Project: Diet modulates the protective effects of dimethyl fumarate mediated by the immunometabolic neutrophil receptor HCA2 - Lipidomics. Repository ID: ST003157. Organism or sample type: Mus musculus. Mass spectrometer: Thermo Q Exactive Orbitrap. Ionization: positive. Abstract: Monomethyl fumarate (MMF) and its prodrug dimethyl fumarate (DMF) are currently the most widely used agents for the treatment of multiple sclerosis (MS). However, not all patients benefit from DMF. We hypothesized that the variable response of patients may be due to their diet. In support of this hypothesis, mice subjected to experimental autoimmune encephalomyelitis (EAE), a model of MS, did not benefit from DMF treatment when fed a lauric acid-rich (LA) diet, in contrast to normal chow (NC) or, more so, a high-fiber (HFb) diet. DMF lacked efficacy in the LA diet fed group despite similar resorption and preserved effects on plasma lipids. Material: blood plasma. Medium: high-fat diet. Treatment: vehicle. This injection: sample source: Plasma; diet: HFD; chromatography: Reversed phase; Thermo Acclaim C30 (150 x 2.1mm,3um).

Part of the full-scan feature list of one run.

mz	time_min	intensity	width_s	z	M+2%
1239.895	11.84	1.1e6	25	2	-
1665.176	11.84	1.1e6	23	-	-
1653.690	11.84	9.9e5	23	-	-
1667.185	11.84	8.3e5	19	-	-
1637.699	11.84	8.1e5	22	-	-
1345.393	11.84	7.0e5	19	-	-
1624.690	11.84	6.2e5	26	-	-
1556.198	11.90	2.7e6	12	-	-
1630.214	11.90	1.7e6	28	1	-
791.615	11.90	1.5e6	19	-	-
1607.216	11.90	1.2e6	31	-	-
850.570	11.90	1.2e6	23	1	-
812.517	11.90	1.0e6	38	-	-
836.112	11.90	9.8e5	14	-	-
940.601	11.90	7.8e5	25	-	-
1558.212	11.95	2.5e6	19	1	37
1604.198	11.95	2.4e6	15	1	-
1578.178	11.95	1.7e6	23	1	-
1532.201	11.95	1.4e6	15	1	45
764.616	11.95	1.3e6	15	-	-
1219.396	11.95	1.1e6	12	2	-
1062.561	11.95	6.5e5	18	-	-
816.588	12.00	4.4e6	19	1	-
848.652	12.00	3.9e6	22	1	-
802.624	12.00	3.0e6	22	-	-
1580.195	12.00	2.7e6	15	1	-
613.556	12.00	2.2e6	15	1	-
1554.182	12.00	1.7e6	15	1	-
746.677	12.00	1.4e6	19	1	-
919.576	12.00	9.2e5	19	1	-
746.662	12.00	9.0e5	12	1	-
1220.901	12.00	8.1e5	12	-	-
1466.189	12.00	7.5e5	12	-	-
870.633	12.00	7.0e5	16	-	-
1207.398	12.00	6.6e5	15	2	-
1489.173	12.00	6.5e5	12	-	-
829.608	12.00	5.4e5	15	-	-
1528.162	12.00	5.3e5	19	-	-
756.553	12.00	3.9e5	50	-	-
1488.172	12.00	3.9e5	15	-	-
864.573	12.00	3.1e5	15	-	-
902.586	12.05	6.8e6	26	1	13
864.644	12.05	5.6e6	35	1	17
872.653	12.05	1.9e6	15	1	19
970.574	12.05	9.5e5	22	1	-
1514.187	12.05	8.5e5	15	1	-
892.557	12.05	6.6e5	19	1	-
1492.208	12.05	6.2e5	15	1	-
1038.561	12.05	6.0e5	19	1	-
901.575	12.05	5.5e5	28	-	-
747.540	12.05	5.4e5	16	-	-
887.631	12.05	4.5e5	19	-	-
1571.220	12.05	3.6e5	13	-	-
914.586	12.09	2.6e6	16	1	25
754.575	12.09	2.1e6	13	1	-
1468.890	12.09	9.7e5	13	1	-
771.639	12.09	9.4e5	13	-	-
784.561	12.09	7.4e5	13	1	-
808.621	12.09	7.2e5	13	-	-
1593.205	12.09	7.0e5	12	-	-
1632.202	12.09	5.8e5	9	-	-
1490.872	12.09	5.5e5	13	1	-
904.557	12.09	5.4e5	16	1	-
1106.549	12.09	4.1e5	10	-	-
931.579	12.09	3.8e5	16	-	-
747.554	12.09	3.6e5	16	-	-
982.574	12.09	3.5e5	16	-	-
802.098	12.09	3.2e5	13	-	-
805.556	12.09	3.0e5	54	-	-
894.635	12.09	2.7e5	10	-	-
826.545	12.09	2.3e5	14	-	-
827.665	12.15	8.2e5	14	1	-
780.552	12.15	8.2e5	63	-	-
563.465	12.15	7.9e5	14	-	-
824.553	12.15	5.6e5	22	-	-
856.582	12.15	4.2e5	76	-	-
1050.561	12.15	3.5e5	10	-	-
794.571	12.20	9.0e6	14	1	-
653.551	12.20	2.5e6	14	1	-
861.684	12.20	1.5e6	16	1	19
1385.096	12.20	6.6e5	17	1	-
599.504	12.20	6.5e5	13	1	-
883.668	12.20	5.9e5	16	1	-
804.591	12.20	3.8e5	14	-	-
974.510	12.20	2.6e5	10	-	-
1425.091	12.20	2.3e5	13	1	-
831.572	12.20	2.1e5	48	-	-
691.528	12.22	5.8e6	13	1	11
639.497	12.22	5.8e6	13	1	10
686.573	12.22	2.1e6	13	1	-
634.542	12.22	2.0e6	13	-	-
669.546	12.22	1.4e6	13	1	-
816.552	12.22	1.3e6	10	1	-
617.515	12.22	9.4e5	10	1	-
839.541	12.22	5.5e5	10	-	-
655.470	12.22	4.0e5	10	1	-
906.523	12.22	3.5e5	10	-	-
973.553	12.22	2.3e5	16	-	-
702.545	12.27	1.7e6	17	1	-
822.541	12.27	1.2e6	14	1	-
